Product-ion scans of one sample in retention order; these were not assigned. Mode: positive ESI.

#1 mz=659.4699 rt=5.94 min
>25%: [357.2869 358.2906]
<25%: [355.2721 373.2823 254.2182 337.2587 339.2763 195.1422 221.1589 215.1839 356.2745 275.2077 133.0897 175.1531]

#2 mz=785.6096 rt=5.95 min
>25%: [357.2876]
<25%: [358.2920 339.2761 355.2719 373.2807 340.2786 359.2950 215.1845 337.2620]

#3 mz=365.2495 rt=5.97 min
>25%: [276.1999 294.2119 365.2489]
<25%: [277.2018 136.9264 295.2149 192.8833 272.8398 183.0751]

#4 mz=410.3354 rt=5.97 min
>25%: [357.2869 355.2721 337.2593 358.2901]
<25%: [338.2629 145.1035 147.1217 133.1024 215.1863 187.1525 135.1203 161.1350 373.2824 319.2545]

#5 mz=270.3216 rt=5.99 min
>25%: [270.3217 186.2250]
<25%: [187.2305 184.2100 102.1297]

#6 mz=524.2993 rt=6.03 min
>25%: [449.2966 315.1865]
<25%: [165.0959 121.0682 427.3144 233.1955 133.0887 277.2220 316.1906 89.0615 209.1236 227.1331 177.1149]

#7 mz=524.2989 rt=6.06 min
>25%: [449.2954 315.1864]
<25%: [165.0950 133.0882 121.0659 427.3142 316.1877 209.1222 89.0619 233.1932 277.2162 177.1138 166.0917 522.3342]

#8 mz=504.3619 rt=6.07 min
>25%: [205.1634 121.0670 249.1894 133.0887 165.0943 89.0620 177.1164 147.0825 85.1028]
<25%: [163.1145 209.1210 315.1836 403.2367 311.1325]

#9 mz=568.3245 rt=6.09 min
>25%: [493.3221 359.2123]
<25%: [471.3397 165.0941 133.0880 277.2214 121.0659 472.3423 233.1951 89.0618 209.1213 177.1168 360.2174 488.3651]

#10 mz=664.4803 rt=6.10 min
>25%: [133.0897 89.0625 177.1170]
<25%: [175.1015 581.3809 87.0469 131.0736 221.1439 219.1291 582.3839 134.0933 629.4446 259.2128 647.4551]

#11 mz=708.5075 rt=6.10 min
>25%: [133.0898 177.1172 89.0623]
<25%: [175.1014 87.0471 131.0741 221.1447 219.1284 691.4836 673.4711 134.0929 708.5062 265.1717 441.2797]

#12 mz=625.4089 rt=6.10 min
>25%: [625.4088 622.0447]
<25%: [623.0477 540.0219 478.0029 558.0321 393.9823]

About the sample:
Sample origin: Homo sapiens
Mass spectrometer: maXis
Study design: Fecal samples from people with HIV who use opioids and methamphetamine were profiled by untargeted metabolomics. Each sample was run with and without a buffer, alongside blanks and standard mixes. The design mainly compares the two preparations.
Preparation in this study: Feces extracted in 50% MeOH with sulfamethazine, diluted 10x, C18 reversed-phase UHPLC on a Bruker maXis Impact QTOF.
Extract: 50% methanol
Treatment: with buffer
Material: feces
Method: C18 RP-UHPLC, Bruker maXis Impact
Clinical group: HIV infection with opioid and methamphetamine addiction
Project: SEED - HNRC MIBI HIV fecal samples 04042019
